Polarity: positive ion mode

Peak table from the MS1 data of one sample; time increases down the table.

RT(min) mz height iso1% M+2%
10.61 831.699 4.8e3 - -
10.61 364.261 4.6e3 - -
10.61 349.819 4.3e3 - -
10.61 730.584 4.1e3 - -
10.61 98.960 5.0e4 - -
10.61 247.891 2.7e4 - -
10.61 603.532 2.6e4 34 -
10.61 627.535 2.2e4 36 20
10.61 100.956 1.8e4 - -
10.61 143.980 1.5e4 - -
10.61 395.757 1.4e4 43 -
10.61 242.913 1.4e4 - -
10.61 398.763 1.3e4 46 -
10.61 823.512 1.2e4 - -
10.61 408.770 1.1e4 - -
10.61 928.498 1.1e4 - -
10.61 601.520 1.0e4 - -
10.61 605.548 9.3e3 - -
10.61 360.845 9.2e3 - -
10.61 702.540 8.2e3 - -
10.61 265.900 8.1e3 - -
10.61 390.747 6.8e3 - -
10.61 716.517 6.8e3 - -
10.61 575.502 6.6e3 39 -
10.61 382.750 5.7e3 - -
10.61 401.874 5.5e3 - -
10.61 269.919 5.4e3 - -
10.61 625.517 5.4e3 - -
10.61 173.929 5.4e3 - -
10.61 435.308 5.4e3 - -
10.61 394.749 5.4e3 - -
10.61 361.270 5.1e3 - -
10.61 537.712 4.6e3 - -
10.62 407.757 3.0e4 46 -
10.62 248.900 1.7e4 - -
10.62 577.519 1.5e4 40 -
10.62 472.735 1.3e4 76 -
10.62 299.887 1.1e4 - -
10.62 485.741 9.2e3 60 -
10.62 167.985 9.0e3 - -
10.62 327.201 6.8e3 - -
10.62 380.261 6.7e3 - -
10.62 335.167 6.7e3 - -
10.62 378.209 6.5e3 - -
10.62 860.509 6.4e3 52 -
10.62 434.308 5.6e3 - -
10.62 463.261 5.4e3 - -
10.62 223.987 5.3e3 - -
10.62 434.803 4.3e3 - -
10.62 886.519 4.3e3 - -
10.62 379.252 4.1e3 - -
10.62 163.990 4.1e4 - -
10.62 369.351 2.2e4 27 -
10.62 420.764 1.8e4 50 -
10.62 480.722 5.3e3 - -
10.62 466.218 5.1e3 67 -
10.62 300.899 5.1e3 - -
10.62 479.224 4.3e3 82 -
10.63 165.985 3.5e4 - -
10.63 246.861 1.3e4 - -
10.63 231.138 6.0e3 - -
10.63 90.507 2.4e4 - -
10.63 124.956 1.6e4 - -
10.63 261.891 1.2e4 - -
10.63 91.504 1.0e4 - -
10.63 99.512 8.8e3 - -
10.63 225.911 8.6e3 - -
10.63 279.859 8.2e3 - -
10.63 231.898 7.8e3 - -
10.63 155.974 7.5e3 - -
10.63 135.992 6.8e3 - -
10.63 953.434 6.2e3 - -
10.63 945.404 4.2e3 - -
10.63 979.449 4.1e3 - -
10.64 131.928 4.3e4 - -
10.64 97.967 4.1e4 - -
10.64 174.954 3.1e4 - -
10.64 111.983 2.8e4 - -
10.64 241.884 2.8e4 - -
10.64 142.976 2.2e4 - -
10.64 277.860 1.7e4 - -
10.64 126.969 1.5e4 - -
10.64 133.927 1.4e4 - -
10.64 261.888 1.3e4 - -
10.64 184.002 9.2e3 - -
10.64 254.915 7.6e3 - -
10.64 295.868 5.2e3 - -
10.64 195.991 4.6e3 - -
10.64 296.859 4.6e3 - -
10.64 72.937 4.5e3 - -
10.64 213.887 4.3e3 - -
10.64 184.984 4.3e3 - -
10.64 359.817 4.2e3 - -
10.64 169.977 5.6e4 7 -
10.64 259.895 1.6e4 - -
10.64 303.883 1.1e4 - -
10.64 149.956 7.1e3 - -
10.64 108.961 6.5e3 - -
10.64 285.892 5.8e3 - -
10.65 258.887 3.5e4 - -
10.65 276.895 2.5e4 - -
10.65 68.994 1.6e4 - -
10.65 98.512 1.4e4 - -
10.65 127.966 1.0e4 - -
10.65 363.788 7.4e3 - -
10.65 186.955 6.6e3 - -
10.65 294.865 6.1e3 - -
10.65 156.986 5.5e3 - -
10.65 388.842 4.6e3 42 -
10.66 112.956 1.6e4 - -
10.66 115.978 1.5e4 - -
10.66 278.894 9.4e3 - -
10.66 136.463 7.2e3 - -
10.66 275.888 1.7e4 - -
10.66 90.008 7.7e3 - -
10.67 247.894 1.8e4 - -
10.67 81.520 1.9e4 - -
10.67 392.815 1.5e4 - -
10.67 118.064 9.9e3 - -
10.68 61.007 6.0e3 - -
10.68 236.939 6.1e3 - -
10.69 158.960 6.0e4 - -
10.69 243.919 4.5e3 - -
10.69 167.012 1.8e4 - -
10.69 297.875 6.9e3 - -
10.70 176.971 1.3e4 - -
10.70 272.926 6.6e3 - -
10.70 237.907 5.5e3 - -
10.70 82.014 4.4e3 - -
10.70 219.899 2.8e4 - -
10.70 244.946 5.4e3 - -
10.71 260.925 2.4e4 - -
10.71 347.817 2.2e4 - -
10.71 208.942 1.7e4 - -
10.71 148.976 6.0e3 - -
10.72 171.992 2.3e4 - -
10.73 231.901 5.8e3 - -
10.75 231.898 6.1e3 - -
10.76 285.892 4.4e3 - -
10.77 259.895 2.1e4 - -
10.77 246.864 8.8e3 - -
10.78 320.829 4.9e3 - -
10.79 246.861 8.7e3 - -
10.80 152.994 5.8e3 - -
10.81 155.991 6.7e3 - -
10.82 279.092 5.5e3 - -
10.83 182.985 4.1e4 - -
10.85 318.898 6.3e3 - -
10.87 334.870 5.9e3 - -
10.90 234.946 4.1e3 - -
10.98 218.974 5.7e3 - -
10.99 336.910 5.7e3 - -
11.00 198.941 1.2e4 - -
11.00 280.099 8.9e3 - -
11.00 88.023 7.9e3 - -
11.00 100.113 6.7e3 - -
11.00 350.836 6.7e3 - -
11.01 200.995 2.4e4 - -
11.01 305.900 6.5e3 - -
11.01 236.942 5.5e3 - -
11.09 111.969 5.8e3 - -
11.09 236.939 5.6e3 - -
11.19 276.899 5.0e3 - -
11.22 195.959 6.4e3 - -
11.24 236.942 4.8e3 - -
11.27 257.979 6.1e3 - -
11.30 255.945 7.3e3 - -
11.30 236.073 2.2e4 - -
11.32 254.997 5.6e3 - -
11.32 236.942 4.9e3 - -
11.34 279.907 4.6e3 - -
11.35 219.005 5.1e3 - -
11.35 279.092 4.5e3 18 -
11.35 236.939 4.8e3 - -
11.36 255.942 7.9e3 - -
11.40 273.955 2.1e4 - -
11.50 88.953 1.6e4 - -
11.50 77.039 1.3e4 - -
11.50 198.942 1.2e4 - -
11.50 299.049 1.1e4 - -
11.50 350.834 7.5e3 - -
11.50 100.112 7.0e3 - -
11.50 280.098 6.4e3 - -
11.50 368.846 5.3e3 - -
11.50 297.923 4.8e3 - -
11.51 236.073 2.8e4 - -
11.51 158.027 2.1e4 - -
11.52 236.939 4.3e3 - -
11.54 255.942 8.5e3 - -
11.63 177.952 4.4e3 - -
11.63 236.942 4.4e3 - -
11.64 257.979 9.1e3 - -
11.64 255.945 7.9e3 - -
11.65 271.913 7.0e3 - -
11.70 255.942 7.9e3 - -
11.77 257.979 9.4e3 - -
11.79 255.942 7.8e3 - -
11.85 271.916 5.4e3 - -
11.85 255.942 7.3e3 - -
11.86 273.951 2.3e4 - -
11.88 195.958 4.8e3 - -
11.90 257.979 1.0e4 - -
11.99 128.019 2.8e4 - -
